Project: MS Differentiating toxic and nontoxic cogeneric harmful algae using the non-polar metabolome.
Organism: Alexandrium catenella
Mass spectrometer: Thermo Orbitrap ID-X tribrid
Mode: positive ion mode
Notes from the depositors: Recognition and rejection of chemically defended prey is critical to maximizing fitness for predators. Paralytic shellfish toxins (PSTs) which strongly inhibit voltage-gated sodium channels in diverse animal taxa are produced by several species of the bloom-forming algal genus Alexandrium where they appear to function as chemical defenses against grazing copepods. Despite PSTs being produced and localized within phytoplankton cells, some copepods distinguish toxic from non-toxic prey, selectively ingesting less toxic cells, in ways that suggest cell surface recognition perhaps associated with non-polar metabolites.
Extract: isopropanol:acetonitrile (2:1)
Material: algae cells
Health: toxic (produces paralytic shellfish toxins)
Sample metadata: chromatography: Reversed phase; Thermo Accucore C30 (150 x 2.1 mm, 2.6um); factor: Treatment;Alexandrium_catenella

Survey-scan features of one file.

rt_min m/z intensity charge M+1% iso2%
7.81 868.739 2.7e8 1 58 18
7.81 842.723 1.3e8 1 55 16
7.81 912.802 1.4e7 1 64 23
7.81 926.817 8.2e6 1 58 19
7.81 1572.429 7.2e6 - - -
7.81 873.694 6.9e6 1 68 21
7.81 896.770 5.4e6 1 57 12
7.82 792.708 9.2e7 1 54 15
7.82 862.786 1.6e7 1 58 18
7.82 1573.430 1.2e7 1 116 -
7.83 876.801 8.0e6 1 67 21
7.84 1020.801 5.9e7 1 74 29
7.86 921.773 1.1e7 1 33 -
7.86 932.770 5.4e6 1 66 21
7.86 970.786 5.8e7 1 71 25
7.86 996.801 2.9e7 1 79 27
7.87 914.817 2.1e7 1 66 21
7.87 928.833 1.2e7 1 65 20
7.88 888.802 8.5e6 1 70 19
7.88 900.713 7.7e6 - - -
7.89 844.739 2.3e8 1 58 17
7.90 818.724 1.3e8 1 57 18
7.90 964.833 5.2e7 1 67 20
7.90 1771.475 4.7e7 1 125 83
7.90 1721.456 2.8e7 1 114 65
7.90 978.848 2.6e7 1 70 -
7.90 1695.444 2.6e7 1 128 80
7.90 922.786 1.0e7 1 62 -
7.91 894.755 1.2e9 1 63 20
7.91 1669.429 8.6e6 1 145 94
7.92 1745.460 5.3e7 1 128 80
7.93 868.739 6.7e8 1 58 19
7.94 1719.444 2.2e7 1 126 -
7.94 980.855 6.7e6 - - -
7.95 938.817 3.8e7 1 70 18
7.95 952.833 1.9e7 1 76 20
7.95 899.710 1.1e7 - - -
7.96 873.694 8.8e6 1 49 -
7.96 1646.447 7.2e6 1 143 -
7.97 1797.491 5.7e6 1 125 75
7.98 920.770 2.0e8 1 65 22
7.98 946.786 7.5e7 1 68 20
7.98 1016.864 5.4e6 1 79 30
7.99 970.786 4.6e7 1 70 26
7.99 990.848 1.5e7 1 75 27
7.99 1004.864 9.6e6 1 71 21
8.01 944.770 5.2e6 1 61 -
8.03 954.848 1.3e7 1 71 22
8.03 901.725 5.5e6 1 62 18
8.04 870.754 2.0e8 1 62 17
8.04 896.770 1.9e8 1 65 19
8.04 844.739 6.4e7 1 55 17
8.04 940.833 2.5e7 1 61 23
8.04 966.848 2.1e7 1 61 22
8.04 980.864 1.1e7 1 67 24
8.04 914.817 7.2e6 1 67 24
8.04 899.780 6.9e6 1 8 -
8.04 875.710 6.6e6 1 60 17
8.05 1022.817 8.3e6 1 77 33
8.05 972.802 6.4e6 1 60 -
8.05 1048.833 5.9e6 1 68 -
8.06 1200.895 4.0e7 1 90 37
8.07 1647.444 6.8e6 1 124 65
8.07 908.770 5.3e6 1 72 23
8.09 864.802 6.4e7 1 60 17
8.09 878.817 3.4e7 1 58 18
8.09 799.678 1.4e7 1 49 15
8.09 1720.466 5.2e6 1 137 -
8.09 1571.413 9.0e7 1 107 60
8.09 822.755 1.2e7 1 65 25
8.10 794.723 8.3e8 1 53 16
8.10 768.708 1.0e8 1 53 -
8.10 1545.398 2.7e7 1 106 59
8.10 996.801 2.0e7 1 75 26
8.10 1597.428 9.7e6 1 113 69
8.10 1576.368 9.4e6 1 105 60
8.10 549.488 6.6e6 1 38 -
8.11 838.786 1.1e7 1 54 18
8.12 970.786 7.9e6 1 62 18
8.13 1623.444 7.7e6 1 116 74
8.13 1673.459 6.8e6 1 123 59
8.14 1477.317 2.2e7 1 102 51
8.15 896.770 1.9e8 1 62 19
8.15 846.754 1.8e8 1 58 17
8.16 1579.364 7.9e6 1 112 64
8.16 1388.176 5.8e6 1 101 46
8.17 700.627 3.3e8 1 47 11
8.17 870.755 6.4e7 1 63 18
8.17 1383.221 3.2e7 1 97 46
8.17 683.601 2.9e7 1 55 11
8.17 1529.348 1.3e7 1 104 58
8.17 1503.333 1.1e7 1 115 57
8.17 998.817 1.0e7 1 69 27
8.17 930.848 8.6e6 1 67 20
8.18 820.739 1.4e8 1 56 16
8.18 1048.833 8.8e7 1 78 30
8.18 770.706 6.4e7 1 50 13
8.18 784.721 2.7e7 1 58 12
8.18 1074.848 2.6e7 1 76 31
8.18 705.583 1.3e7 1 36 11
